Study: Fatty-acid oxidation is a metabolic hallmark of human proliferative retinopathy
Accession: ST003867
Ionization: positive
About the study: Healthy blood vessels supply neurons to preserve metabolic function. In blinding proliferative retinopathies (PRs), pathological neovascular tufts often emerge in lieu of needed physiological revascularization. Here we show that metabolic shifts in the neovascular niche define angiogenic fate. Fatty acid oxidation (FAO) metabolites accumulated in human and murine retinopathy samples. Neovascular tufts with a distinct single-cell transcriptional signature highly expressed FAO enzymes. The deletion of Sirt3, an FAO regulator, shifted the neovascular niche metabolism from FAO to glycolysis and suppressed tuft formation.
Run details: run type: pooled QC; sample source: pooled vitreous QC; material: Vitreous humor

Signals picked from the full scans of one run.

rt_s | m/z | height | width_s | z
294 | 120.065 | 1.1e5 | 13 | -
294 | 324.080 | 1.1e5 | 5 | -
295 | 79.021 | 8.9e5 | 6 | -
295 | 160.023 | 3.2e5 | 70 | -
295 | 215.089 | 2.4e5 | 68 | -
295 | 142.086 | 1.8e5 | 5 | -
295 | 133.101 | 1.7e5 | 6 | -
295 | 215.087 | 1.0e5 | 54 | -
295 | 302.098 | 1.0e5 | 5 | -
296 | 291.070 | 1.1e6 | 5 | 1
296 | 293.074 | 7.2e5 | 4 | 1
296 | 303.095 | 2.1e5 | 6 | -
296 | 277.089 | 1.8e5 | 6 | -
296 | 122.024 | 1.1e5 | 6 | -
296 | 175.002 | 9.9e4 | 4 | -
296 | 123.092 | 7.0e5 | 36 | 1
296 | 217.089 | 1.7e5 | 80 | -
297 | 146.980 | 1.0e6 | 13 | -
297 | 259.104 | 5.8e5 | 5 | 1
297 | 127.061 | 2.1e5 | 6 | -
297 | 329.221 | 1.8e5 | 7 | -
297 | 101.060 | 1.3e5 | 45 | -
297 | 307.026 | 1.3e5 | 5 | -
298 | 233.063 | 3.9e5 | 5 | -
298 | 186.112 | 1.4e5 | 6 | -
298 | 307.240 | 4.0e5 | 8 | 1
298 | 352.297 | 3.8e5 | 6 | 1
298 | 214.085 | 2.7e5 | 16 | -
298 | 214.094 | 2.5e5 | 12 | -
299 | 199.108 | 7.4e5 | 5 | 1
299 | 281.086 | 1.1e5 | 5 | -
299 | 74.096 | 1.0e6 | 4 | -
299 | 217.107 | 7.6e5 | 47 | -
299 | 185.092 | 3.4e5 | 6 | 1
299 | 137.027 | 1.7e5 | 3 | -
300 | 187.058 | 1.5e5 | 8 | -
300 | 175.058 | 1.4e5 | 6 | -
300 | 159.030 | 4.5e5 | 17 | -
300 | 449.149 | 3.1e5 | 3 | 1
300 | 466.175 | 1.7e5 | 3 | 1
300 | 119.016 | 1.4e5 | 7 | -
300 | 130.086 | 1.1e5 | 55 | -
301 | 216.085 | 1.5e6 | 33 | -
301 | 137.027 | 1.5e5 | 5 | -
301 | 173.081 | 1.0e5 | 3 | -
302 | 77.039 | 1.2e5 | 3 | -
302 | 301.139 | 9.7e4 | 7 | -
303 | 138.995 | 9.7e5 | 10 | -
303 | 184.985 | 4.8e5 | 10 | -
303 | 214.095 | 2.8e5 | 71 | -
303 | 99.512 | 1.3e5 | 6 | -
303 | 318.886 | 9.9e4 | 6 | -
303 | 287.889 | 1.8e5 | 4 | -
303 | 80.948 | 1.4e5 | 22 | -
303 | 328.915 | 1.2e5 | 3 | -
304 | 213.123 | 1.8e5 | 6 | -
304 | 136.039 | 1.5e6 | 2 | -
304 | 184.985 | 3.8e5 | 7 | -
304 | 181.988 | 2.2e5 | 37 | 1
304 | 335.067 | 2.1e5 | 7 | 1
304 | 358.143 | 2.0e5 | 6 | -
305 | 313.085 | 1.5e6 | 7 | 1
306 | 175.048 | 1.3e6 | 6 | 1
306 | 177.066 | 2.5e5 | 6 | -
306 | 137.043 | 1.4e5 | 5 | -
306 | 173.081 | 1.2e5 | 5 | -
307 | 138.995 | 7.5e5 | 4 | -
307 | 342.139 | 2.2e5 | 3 | -
307 | 180.086 | 1.8e5 | 3 | -
307 | 99.014 | 1.3e5 | 6 | -
307 | 77.039 | 1.2e5 | 6 | -
307 | 214.084 | 2.6e5 | 13 | -
307 | 189.073 | 1.2e5 | 13 | -
307 | 215.095 | 1.0e5 | 4 | -
309 | 451.164 | 5.8e5 | 4 | 1
309 | 193.097 | 1.0e5 | 6 | -
309 | 166.072 | 2.0e5 | 4 | -
309 | 298.115 | 1.6e5 | 6 | -
310 | 257.074 | 8.4e5 | 7 | 1
311 | 233.063 | 7.4e5 | 8 | 1
311 | 109.032 | 3.1e5 | 5 | -
311 | 364.121 | 1.9e5 | 10 | -
311 | 162.076 | 1.8e5 | 3 | -
311 | 130.050 | 1.4e5 | 3 | -
311 | 419.148 | 1.1e5 | 8 | -
311 | 125.071 | 9.7e4 | 30 | -
311 | 214.084 | 2.3e5 | 11 | -
312 | 198.058 | 1.6e5 | 9 | -
313 | 227.175 | 3.0e5 | 5 | 1
313 | 173.081 | 1.1e5 | 4 | -
313 | 118.065 | 1.6e6 | 3 | -
313 | 116.071 | 8.0e5 | 6 | 1
313 | 184.985 | 3.0e5 | 4 | -
313 | 215.063 | 1.1e5 | 7 | -
314 | 177.102 | 1.2e6 | 5 | 1
314 | 146.980 | 9.9e5 | 24 | -
314 | 130.050 | 1.7e5 | 2 | -
314 | 162.076 | 1.2e5 | 2 | -
316 | 159.030 | 3.9e5 | 52 | -
316 | 271.092 | 3.7e5 | 6 | 1
